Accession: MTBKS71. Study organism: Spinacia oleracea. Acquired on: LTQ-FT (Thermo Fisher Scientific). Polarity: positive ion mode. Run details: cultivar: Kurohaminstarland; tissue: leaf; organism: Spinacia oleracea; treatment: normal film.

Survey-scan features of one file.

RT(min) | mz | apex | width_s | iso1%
19.87 | 215.840 | 1.8e4 | 23 | -
19.87 | 425.271 | 1.8e4 | 9 | -
19.87 | 215.843 | 1.8e4 | 13 | -
19.87 | 669.643 | 1.7e4 | 17 | -
19.87 | 179.868 | 1.7e4 | 13 | -
19.87 | 743.938 | 1.5e4 | 13 | -
19.87 | 609.267 | 1.3e4 | 487 | -
19.87 | 1060.274 | 1.3e4 | 15 | -
19.90 | 614.302 | 3.2e4 | 25 | -
19.90 | 1127.313 | 3.1e4 | 8 | -
19.90 | 540.613 | 2.9e4 | 15 | -
19.90 | 1059.852 | 2.7e4 | 11 | -
19.90 | 394.909 | 2.3e4 | 19 | -
19.90 | 460.727 | 2.1e4 | 30 | -
19.90 | 749.583 | 1.8e4 | 15 | -
19.90 | 927.497 | 1.7e4 | 17 | -
19.90 | 744.049 | 1.7e4 | 13 | -
19.90 | 269.800 | 1.6e4 | 21 | -
19.90 | 425.292 | 1.3e4 | 17 | -
19.90 | 681.349 | 1.1e4 | 15 | -
19.93 | 1105.719 | 2.3e4 | 23 | -
19.93 | 827.427 | 1.4e4 | 11 | -
19.93 | 688.942 | 9.3e3 | 16 | -
19.93 | 609.315 | 8.5e3 | 23 | -
19.96 | 688.656 | 2.3e4 | 10 | -
19.96 | 1111.319 | 2.1e4 | 6 | -
19.96 | 602.573 | 1.2e4 | 16 | -
19.96 | 688.512 | 1.1e4 | 14 | -
19.99 | 614.273 | 2.7e4 | 15 | -
19.99 | 552.850 | 2.7e4 | 19 | -
19.99 | 540.948 | 2.0e4 | 25 | -
19.99 | 602.699 | 1.7e4 | 10 | -
19.99 | 818.414 | 9.2e3 | 36 | -
19.99 | 982.634 | 9.1e3 | 16 | -
19.99 | 551.854 | 8.4e3 | 48 | -
20.03 | 706.273 | 3.2e4 | 15 | -
20.03 | 970.869 | 2.5e4 | 12 | 112
20.03 | 598.233 | 2.3e4 | 8 | -
20.03 | 597.846 | 2.2e4 | 12 | -
20.03 | 777.602 | 2.0e4 | 14 | -
